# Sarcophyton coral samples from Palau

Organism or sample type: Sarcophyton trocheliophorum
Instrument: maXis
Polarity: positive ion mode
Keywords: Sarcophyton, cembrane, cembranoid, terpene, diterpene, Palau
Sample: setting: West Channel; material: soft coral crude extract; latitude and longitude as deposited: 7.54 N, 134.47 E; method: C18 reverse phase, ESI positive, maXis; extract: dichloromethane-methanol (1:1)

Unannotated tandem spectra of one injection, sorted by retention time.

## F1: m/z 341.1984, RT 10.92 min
-----
341.199; 100
209.060; 20
339.180; 20
133.074; 8
181.064; 6
95.017; 6
339.337; 6
137.069; 5
121.033; 5
-----

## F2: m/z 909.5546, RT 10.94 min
-----
909.554; 100
631.253; 93
632.256; 47
537.225; 23
555.236; 23
613.247; 14
587.261; 13
581.219; 12
538.228; 9
633.257; 8
556.238; 8
614.247; 6
582.222; 5
511.244; 5
588.255; 4
615.244; 4
557.234; 4
591.256; 3
906.744; 3
907.654; 3
630.238; 3
539.247; 2
-----

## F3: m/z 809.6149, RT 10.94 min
-----
809.616; 100
807.617; 8
806.628; 6
555.222; 3
807.677; 2
685.464; 2
128.120; 2
805.593; 2
583.246; 2
365.189; 2
81.035; 2
181.064; 2
806.739; 2
327.133; 2
353.264; 2
409.219; 2
137.030; 2
743.567; 2
796.646; 2
675.555; 2
259.116; 1
347.201; 1
-----

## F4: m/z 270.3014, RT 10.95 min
-----
270.302; 100
186.200; 33
187.207; 8
226.236; 7
102.097; 5
135.089; 2
254.233; 2
227.241; 2
128.114; 2
268.139; 2
-----

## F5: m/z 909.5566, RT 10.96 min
-----
631.254; 100
909.554; 83
632.254; 45
537.225; 25
555.236; 22
581.215; 21
613.245; 18
587.259; 17
538.230; 14
614.243; 11
633.260; 8
556.240; 8
582.217; 7
588.267; 6
539.233; 6
591.262; 6
907.680; 5
571.231; 5
511.249; 4
513.221; 4
557.221; 3
906.639; 3
-----

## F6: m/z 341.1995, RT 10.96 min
-----
341.198; 100
339.182; 20
183.042; 11
149.069; 8
209.060; 8
197.060; 7
137.030; 6
339.142; 5
202.997; 4
253.131; 4
-----

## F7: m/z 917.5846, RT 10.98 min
-----
917.584; 100
639.283; 76
885.558; 43
579.261; 39
886.562; 30
607.255; 30
640.286; 29
580.264; 23
565.245; 17
608.255; 12
887.560; 12
552.274; 12
606.250; 11
799.558; 10
641.285; 7
503.241; 7
521.254; 6
581.267; 6
553.275; 5
800.557; 5
566.247; 5
858.574; 4
-----

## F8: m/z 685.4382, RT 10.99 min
-----
685.437; 100
-----

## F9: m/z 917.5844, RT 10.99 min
-----
917.584; 100
639.282; 81
885.557; 49
579.261; 40
607.255; 32
640.286; 32
886.560; 29
580.264; 20
552.274; 16
565.246; 14
608.259; 9
887.566; 9
799.556; 8
606.248; 8
503.240; 8
641.287; 8
521.254; 6
800.561; 6
581.265; 6
858.568; 5
638.274; 4
504.245; 4
-----

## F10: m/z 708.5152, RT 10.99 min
-----
607.391; 100
551.328; 99
495.262; 80
663.455; 80
608.394; 46
664.457; 45
552.330; 38
496.266; 30
439.196; 14
609.400; 10
665.461; 7
553.333; 6
497.268; 4
440.207; 3
708.515; 3
-----

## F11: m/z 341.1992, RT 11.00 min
-----
341.199; 100
339.179; 19
209.058; 16
217.067; 7
167.077; 6
204.046; 6
197.068; 5
112.081; 5
90.946; 5
281.119; 5
159.092; 5
296.284; 5
-----

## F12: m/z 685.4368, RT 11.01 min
-----
685.437; 100
-----

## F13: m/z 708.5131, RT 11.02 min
-----
607.391; 100
551.326; 97
495.262; 79
663.453; 78
608.393; 43
664.457; 40
552.329; 40
496.266; 27
439.197; 15
553.334; 8
665.462; 8
609.397; 7
440.202; 5
497.271; 3
708.512; 3
-----

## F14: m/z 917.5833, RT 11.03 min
-----
917.584; 100
639.281; 76
579.258; 36
885.561; 33
685.441; 28
640.285; 26
580.265; 23
607.257; 23
643.278; 18
552.271; 18
565.245; 16
886.565; 15
686.441; 14
799.551; 13
251.106; 13
800.559; 12
608.263; 12
591.265; 11
254.230; 11
551.271; 10
606.235; 10
592.269; 9
-----

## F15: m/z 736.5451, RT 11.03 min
-----
74.060; 100
669.542; 21
736.550; 19
733.539; 12
670.540; 12
734.566; 10
551.326; 10
165.066; 6
243.196; 6
664.465; 5
237.091; 5
663.443; 5
607.387; 4
235.079; 4
449.310; 4
480.312; 4
496.257; 4
423.232; 4
552.330; 4
197.058; 4
210.164; 4
673.564; 4
-----

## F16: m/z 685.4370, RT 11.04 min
-----
685.437; 100
-----

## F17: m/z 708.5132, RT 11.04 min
-----
551.326; 100
607.390; 86
495.262; 81
663.454; 71
608.393; 39
552.329; 38
664.457; 34
496.265; 26
439.199; 16
609.400; 8
665.461; 7
553.331; 7
440.201; 4
497.268; 4
708.510; 2
-----

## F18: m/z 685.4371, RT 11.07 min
-----
685.437; 100
-----

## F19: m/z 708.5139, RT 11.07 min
-----
607.391; 100
551.327; 96
495.262; 94
663.455; 76
552.331; 43
608.394; 42
664.459; 40
496.266; 32
439.199; 11
665.463; 9
609.397; 8
553.333; 6
440.201; 5
708.513; 4
497.266; 3
705.507; 3
639.503; 3
706.557; 2
610.400; 2
-----

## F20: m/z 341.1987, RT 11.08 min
-----
341.199; 100
339.176; 22
183.041; 14
209.057; 11
197.060; 10
159.091; 10
201.106; 9
211.079; 8
204.037; 7
325.199; 7
237.096; 6
119.058; 6
181.060; 6
265.093; 6
283.145; 6
-----

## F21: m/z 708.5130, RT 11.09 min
-----
551.327; 100
495.263; 83
607.391; 74
663.455; 58
608.393; 44
552.331; 37
496.266; 29
664.458; 25
439.197; 16
665.464; 8
609.394; 7
553.337; 7
639.496; 5
497.268; 5
708.519; 4
440.200; 4
706.563; 4
705.479; 3
706.488; 3
123.014; 3
705.574; 3
324.283; 2
-----

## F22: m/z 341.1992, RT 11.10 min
-----
341.199; 100
339.184; 26
255.106; 8
79.019; 6
197.057; 5
253.083; 5
338.328; 5
-----

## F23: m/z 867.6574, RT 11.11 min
-----
867.658; 100
591.264; 5
865.652; 4
796.526; 4
592.271; 3
797.521; 1
158.940; 1
812.491; 1
799.535; 1
864.618; 1
163.051; 1
337.152; 1
559.523; 1
585.392; 1
104.073; 1
811.463; 1
737.534; 1
804.591; 1
865.510; 1
865.776; 1
291.104; 1
585.434; 1
-----

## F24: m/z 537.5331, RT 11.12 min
-----
282.266; 100
283.270; 24
299.293; 22
281.281; 17
300.298; 4
537.529; 3
-----

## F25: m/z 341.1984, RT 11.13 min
-----
341.199; 100
339.186; 20
209.059; 13
338.329; 7
115.935; 5
-----

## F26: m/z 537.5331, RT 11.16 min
-----
282.266; 100
281.282; 22
283.269; 21
299.293; 19
300.301; 5
537.538; 4
177.067; 2
284.273; 2
237.093; 2
123.012; 2
-----

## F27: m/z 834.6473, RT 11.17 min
-----
834.647; 100
-----

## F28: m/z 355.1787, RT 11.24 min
-----
355.181; 100
353.174; 16
181.061; 15
353.132; 10
223.078; 8
295.099; 7
179.082; 7
339.182; 7
237.094; 6
165.069; 6
267.100; 6
221.102; 5
265.124; 5
300.070; 5
-----

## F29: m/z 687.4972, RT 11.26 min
-----
279.107; 100
685.436; 80
687.497; 80
280.113; 15
281.112; 3
685.546; 2
684.559; 2
684.586; 2
-----

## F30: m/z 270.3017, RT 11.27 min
-----
270.301; 100
186.201; 32
226.235; 18
230.123; 4
187.204; 3
268.248; 3
156.150; 2
184.184; 2
227.241; 2
268.281; 2
97.072; 2
140.120; 1
100.042; 1
192.878; 1
-----

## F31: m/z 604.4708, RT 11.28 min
-----
196.074; 100
604.470; 72
197.077; 11
601.483; 3
602.481; 3
602.519; 3
323.185; 2
-----

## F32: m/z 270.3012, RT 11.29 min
-----
270.302; 100
186.201; 38
226.236; 15
102.098; 4
184.184; 3
204.039; 3
189.093; 2
105.037; 2
227.237; 2
158.169; 2
268.254; 2
142.133; 2
268.138; 2
-----

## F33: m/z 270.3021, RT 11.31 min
-----
270.301; 100
186.200; 30
226.236; 11
187.203; 6
230.128; 5
227.243; 4
102.096; 3
83.050; 3
254.235; 2
107.054; 2
131.058; 2
159.021; 2
184.188; 2
-----

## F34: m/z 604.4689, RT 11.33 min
-----
196.075; 100
604.471; 71
601.487; 19
123.014; 11
602.555; 9
601.558; 8
602.518; 8
311.135; 8
352.384; 8
601.319; 6
323.138; 6
437.186; 5
379.128; 5
211.071; 5
163.050; 5
222.092; 5
277.124; 5
601.250; 5
349.253; 5
545.424; 5
269.117; 5
191.083; 5
-----

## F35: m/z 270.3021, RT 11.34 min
-----
270.302; 100
186.202; 35
226.235; 10
268.255; 7
102.097; 6
187.206; 6
158.167; 6
227.242; 3
114.099; 3
184.186; 3
185.188; 2
-----

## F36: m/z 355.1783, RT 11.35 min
-----
355.179; 100
223.077; 19
181.062; 13
209.061; 11
353.193; 10
353.160; 10
297.136; 8
295.134; 8
293.118; 6
289.111; 6
123.051; 6
353.134; 6
162.085; 5
-----

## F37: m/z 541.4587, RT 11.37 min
-----
541.457; 100
283.270; 2
237.095; 2
256.249; 2
177.067; 2
181.063; 2
295.100; 1
195.080; 1
295.142; 1
251.110; 1
183.041; 1
539.289; 1
267.106; 1
285.287; 1
300.311; 1
282.269; 1
223.078; 1
307.139; 1
281.128; 1
409.176; 1
253.125; 1
538.231; 1
-----

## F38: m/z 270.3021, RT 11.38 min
-----
270.301; 100
186.202; 35
226.236; 10
187.205; 5
204.041; 4
268.248; 4
158.168; 4
102.096; 3
154.964; 3
227.240; 3
100.078; 2
175.094; 2
85.066; 2
191.162; 2
-----

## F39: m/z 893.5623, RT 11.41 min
-----
539.241; 100
540.244; 37
893.559; 26
615.257; 25
616.265; 9
541.250; 7
614.249; 3
891.638; 2
835.520; 2
583.233; 2
570.271; 2
-----

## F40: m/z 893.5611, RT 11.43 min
-----
539.240; 100
540.244; 36
893.558; 31
615.257; 25
616.260; 8
541.244; 7
583.229; 4
614.248; 4
617.260; 3
-----

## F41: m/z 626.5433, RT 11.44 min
-----
626.548; 100
624.523; 10
623.032; 8
99.013; 8
624.381; 4
606.623; 4
321.320; 4
623.454; 4
623.528; 4
84.993; 3
325.151; 3
197.056; 3
624.338; 3
355.177; 3
123.011; 3
607.626; 3
263.116; 3
329.152; 3
137.032; 2
623.349; 2
271.247; 2
291.104; 2
-----

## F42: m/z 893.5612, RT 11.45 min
-----
539.240; 100
540.244; 37
893.559; 32
615.257; 21
616.263; 8
541.246; 7
617.262; 3
583.230; 3
614.251; 3
-----

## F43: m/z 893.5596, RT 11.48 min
-----
539.240; 100
540.242; 39
893.559; 33
615.256; 23
616.262; 10
541.245; 7
583.226; 3
614.251; 3
-----

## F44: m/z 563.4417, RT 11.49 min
-----
560.517; 100
563.440; 77
307.190; 23
561.359; 20
561.394; 20
285.212; 19
561.528; 19
163.089; 13
267.254; 11
299.290; 11
405.221; 11
310.299; 10
177.066; 10
161.072; 9
560.422; 9
121.072; 9
560.372; 9
323.138; 8
161.111; 8
95.051; 7
145.078; 7
211.077; 7
-----

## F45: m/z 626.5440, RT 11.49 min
-----
626.544; 100
99.012; 9
623.031; 8
624.521; 7
606.629; 5
311.209; 5
237.093; 5
623.376; 4
84.994; 3
197.061; 3
623.333; 3
226.935; 3
623.515; 3
295.100; 3
181.063; 3
624.039; 3
295.142; 3
353.154; 2
97.070; 2
235.114; 2
251.111; 2
223.073; 2
-----

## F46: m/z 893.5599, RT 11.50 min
-----
539.239; 100
540.243; 33
893.559; 27
615.258; 20
616.263; 8
541.247; 8
583.231; 3
614.253; 3
-----

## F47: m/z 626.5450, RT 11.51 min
-----
626.547; 100
99.012; 13
624.518; 7
606.615; 6
623.518; 5
222.091; 4
623.038; 4
607.620; 3
311.205; 3
295.137; 3
197.059; 3
357.195; 3
84.994; 3
567.461; 2
223.074; 2
623.360; 2
300.225; 2
306.302; 2
195.152; 2
297.196; 2
311.131; 2
81.035; 2
-----

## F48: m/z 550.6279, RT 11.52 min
-----
550.628; 100
296.320; 7
123.012; 4
197.058; 3
548.517; 2
221.097; 2
356.378; 2
191.048; 2
293.125; 2
547.339; 2
137.070; 1
251.110; 1
281.122; 1
157.078; 1
223.112; 1
255.100; 1
548.266; 1
294.262; 1
347.157; 1
401.208; 1
300.313; 1
225.056; 1
-----

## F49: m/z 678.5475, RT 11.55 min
-----
678.548; 100
422.300; 47
614.546; 28
358.300; 22
423.301; 20
615.550; 15
165.067; 10
331.253; 7
675.521; 7
220.149; 7
676.542; 7
675.598; 5
676.589; 5
675.439; 4
107.057; 4
495.254; 3
193.060; 3
355.177; 3
424.302; 3
357.195; 3
373.191; 3
359.307; 3
-----

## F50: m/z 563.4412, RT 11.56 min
-----
563.442; 100
560.516; 19
561.507; 9
561.398; 5
304.252; 4
307.190; 3
561.350; 3
105.040; 3
161.070; 2
149.071; 2
227.158; 2
308.200; 2
121.072; 2
119.057; 2
145.074; 2
124.057; 2
159.093; 2
109.072; 2
282.266; 2
181.061; 2
163.086; 1
157.076; 1
-----

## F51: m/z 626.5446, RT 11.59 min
-----
626.547; 100
99.012; 8
624.522; 7
311.206; 5
181.064; 5
623.025; 4
237.095; 4
623.358; 4
195.159; 3
297.193; 3
623.415; 3
467.221; 3
307.138; 2
84.995; 2
209.063; 2
383.199; 2
251.113; 2
606.610; 2
163.049; 2
179.086; 2
607.622; 2
261.100; 2
-----

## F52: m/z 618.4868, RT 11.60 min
-----
210.091; 100
618.486; 92
615.579; 23
211.094; 13
616.586; 10
477.982; 8
540.006; 6
616.487; 5
615.477; 4
558.024; 4
205.062; 4
359.216; 4
239.073; 3
123.013; 3
557.460; 3
217.090; 3
337.179; 3
349.160; 3
616.441; 2
361.258; 2
269.119; 2
355.180; 2
-----

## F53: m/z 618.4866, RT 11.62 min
-----
210.091; 100
618.482; 86
615.579; 30
540.001; 20
616.578; 15
211.096; 8
477.984; 8
123.015; 6
558.017; 6
616.478; 6
615.463; 6
289.071; 5
255.106; 4
226.938; 4
359.226; 3
179.047; 3
599.534; 3
237.092; 3
305.129; 3
313.120; 3
111.090; 3
331.252; 3
-----

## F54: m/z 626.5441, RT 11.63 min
-----
626.547; 100
99.012; 11
624.520; 7
606.618; 6
237.091; 5
311.208; 4
84.995; 4
261.094; 4
623.035; 4
623.528; 3
624.036; 3
255.104; 3
623.328; 3
181.062; 3
607.623; 2
541.011; 2
251.106; 2
251.072; 2
97.072; 2
223.048; 2
295.099; 2
563.332; 2
-----

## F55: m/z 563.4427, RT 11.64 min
-----
563.440; 100
560.518; 19
561.512; 10
561.370; 9
121.073; 5
149.070; 4
307.194; 4
123.013; 4
195.078; 3
561.448; 3
226.934; 3
263.108; 3
561.132; 3
131.058; 3
147.090; 3
560.438; 3
329.163; 3
95.053; 3
193.064; 3
265.089; 3
559.526; 3
282.265; 2
-----

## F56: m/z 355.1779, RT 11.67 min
-----
355.179; 100
300.313; 38
223.080; 14
353.154; 12
181.065; 10
301.315; 9
197.057; 8
235.113; 8
179.083; 7
337.169; 7
209.057; 6
297.130; 6
311.156; 6
237.096; 5
-----

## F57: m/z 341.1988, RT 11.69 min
-----
341.198; 100
339.183; 13
339.136; 8
209.062; 6
183.042; 6
155.117; 5
265.096; 5
123.051; 4
227.127; 4
148.025; 4
204.040; 4
-----

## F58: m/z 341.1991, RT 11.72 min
-----
341.199; 100
339.182; 15
183.046; 7
123.015; 6
193.061; 6
204.042; 6
181.063; 5
339.138; 5
163.051; 4
-----

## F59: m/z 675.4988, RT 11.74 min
-----
293.124; 100
675.499; 91
294.129; 17
672.550; 7
673.494; 5
357.193; 5
179.045; 4
672.494; 4
615.461; 4
123.014; 3
673.541; 3
179.079; 3
616.462; 3
673.318; 3
341.203; 3
281.126; 3
201.151; 3
149.108; 3
237.092; 3
672.426; 3
673.408; 3
137.031; 3
-----

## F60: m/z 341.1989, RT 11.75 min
-----
341.198; 100
339.184; 39
209.058; 15
181.066; 10
205.030; 8
163.084; 7
154.100; 6
296.326; 6
237.120; 6
136.061; 5
187.092; 5
255.108; 5
197.057; 5
-----

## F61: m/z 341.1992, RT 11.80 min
-----
341.199; 100
339.180; 37
201.108; 12
165.025; 9
339.126; 9
91.021; 9
297.319; 8
209.060; 8
199.088; 8
204.041; 8
296.327; 7
297.151; 7
183.042; 7
223.112; 6
101.041; 6
146.981; 6
237.094; 6
94.995; 5
138.820; 5
183.079; 5
-----

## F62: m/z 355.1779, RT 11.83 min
-----
355.179; 100
209.058; 11
353.182; 10
353.157; 8
219.079; 8
165.029; 7
163.050; 6
181.059; 6
295.144; 6
111.049; 5
207.079; 5
221.068; 5
239.102; 5
179.049; 5
-----

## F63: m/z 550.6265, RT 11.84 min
-----
550.627; 100
296.318; 7
181.058; 3
547.509; 2
265.125; 2
223.078; 2
295.140; 2
298.335; 2
279.102; 1
547.376; 1
101.028; 1
132.960; 1
431.278; 1
221.101; 1
356.376; 1
299.308; 1
263.112; 1
548.254; 1
301.125; 1
367.198; 1
123.011; 1
349.143; 1
-----
